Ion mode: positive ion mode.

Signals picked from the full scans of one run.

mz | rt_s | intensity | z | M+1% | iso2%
637.633 | 972 | 4.6e1 | - | - | -
553.548 | 972 | 4.4e1 | - | - | -
572.504 | 972 | 3.9e1 | - | - | -
355.278 | 972 | 2.0e1 | - | - | -
111.514 | 972 | 1.8e1 | - | - | -
710.652 | 972 | 1.7e1 | - | - | -
479.431 | 972 | 1.1e1 | - | - | -
672.636 | 973 | 5.2e1 | - | - | -
556.561 | 973 | 4.7e1 | - | - | -
539.530 | 973 | 4.5e1 | - | - | -
470.472 | 973 | 2.3e1 | - | - | -
732.736 | 973 | 2.2e1 | - | - | -
534.488 | 973 | 6.3e1 | - | - | -
617.570 | 973 | 5.0e1 | - | - | -
572.517 | 973 | 4.6e1 | - | - | -
704.684 | 973 | 4.4e1 | - | - | -
643.587 | 973 | 3.4e1 | - | - | -
699.621 | 973 | 2.4e1 | - | - | -
838.827 | 973 | 2.0e1 | - | - | -
663.447 | 973 | 1.9e1 | - | - | -
706.700 | 974 | 4.6e1 | - | - | -
651.645 | 974 | 4.4e1 | - | - | -
659.610 | 974 | 4.1e1 | - | - | -
718.715 | 974 | 3.2e1 | - | - | -
603.559 | 974 | 5.9e1 | - | - | -
690.673 | 974 | 5.2e1 | - | - | -
663.634 | 974 | 4.9e1 | - | - | -
589.537 | 974 | 4.5e1 | - | - | -
656.593 | 974 | 4.5e1 | - | - | -
570.567 | 974 | 4.1e1 | - | - | -
537.509 | 974 | 3.7e1 | - | - | -
561.514 | 974 | 3.7e1 | - | - | -
494.458 | 974 | 3.4e1 | - | - | -
698.668 | 974 | 3.2e1 | - | - | -
443.330 | 974 | 2.5e1 | - | - | -
624.644 | 975 | 5.6e1 | - | - | -
635.611 | 975 | 5.4e1 | - | - | -
647.626 | 975 | 4.8e1 | - | - | -
670.621 | 975 | 3.9e1 | - | - | -
547.500 | 975 | 3.6e1 | - | - | -
575.528 | 975 | 3.2e1 | - | - | -
456.444 | 975 | 1.9e1 | - | - | -
717.699 | 975 | 1.8e1 | - | - | -
709.609 | 975 | 1.4e1 | - | - | -
619.579 | 975 | 5.8e1 | - | - | -
591.553 | 975 | 5.3e1 | - | - | -
146.979 | 975 | 4.7e1 | - | - | -
692.691 | 975 | 4.6e1 | - | - | -
498.496 | 975 | 4.5e1 | - | - | -
506.462 | 975 | 3.6e1 | - | - | -
482.464 | 975 | 3.2e1 | - | - | -
452.412 | 975 | 1.5e1 | - | - | -
110.017 | 975 | 1.5e1 | - | - | -
577.539 | 976 | 5.7e1 | - | - | -
553.541 | 976 | 5.2e1 | - | - | -
615.547 | 976 | 4.2e1 | - | - | -
645.594 | 976 | 3.9e1 | - | - | -
525.508 | 976 | 3.1e1 | - | - | -
518.466 | 976 | 3.0e1 | - | - | -
545.465 | 976 | 2.5e1 | - | - | -
702.850 | 976 | 2.2e1 | - | - | -
143.067 | 976 | 3.2e1 | - | - | -
573.517 | 976 | 2.6e1 | - | - | -
487.351 | 976 | 2.2e1 | - | - | -
507.468 | 976 | 2.1e1 | - | - | -
486.492 | 976 | 1.7e1 | - | - | -
638.639 | 977 | 6.9e1 | - | - | -
628.564 | 977 | 5.4e1 | - | - | -
539.521 | 977 | 4.4e1 | - | - | -
684.629 | 977 | 3.7e1 | 1 | 57 | -
625.627 | 977 | 3.7e1 | - | - | -
103.957 | 977 | 3.2e1 | - | - | -
341.259 | 977 | 1.7e1 | - | - | -
623.607 | 977 | 5.8e1 | - | - | -
563.525 | 977 | 4.4e1 | - | - | -
496.483 | 977 | 4.4e1 | - | - | -
523.494 | 977 | 3.8e1 | - | - | -
528.545 | 977 | 3.0e1 | - | - | -
527.531 | 977 | 2.9e1 | - | - | -
635.147 | 977 | 2.5e1 | - | - | -
609.597 | 978 | 6.2e1 | - | - | -
534.497 | 978 | 5.5e1 | - | - | -
666.675 | 978 | 4.6e1 | - | - | -
633.133 | 978 | 4.1e1 | - | - | -
583.876 | 978 | 9.1e0 | - | - | -
688.662 | 978 | 5.1e1 | - | - | -
560.515 | 978 | 5.1e1 | - | - | -
586.526 | 978 | 4.7e1 | - | - | -
627.560 | 978 | 4.2e1 | - | - | -
600.532 | 978 | 3.9e1 | - | - | -
509.477 | 978 | 2.8e1 | - | - | -
514.525 | 978 | 2.7e1 | - | - | -
730.729 | 978 | 2.2e1 | - | - | -
478.425 | 978 | 1.8e1 | - | - | -
397.286 | 978 | 1.7e1 | - | - | -
136.018 | 978 | 1.6e1 | - | - | -
658.611 | 979 | 6.4e1 | - | - | -
569.575 | 979 | 5.0e1 | - | - | -
570.576 | 979 | 3.9e1 | - | - | -
143.957 | 979 | 3.0e1 | - | - | -
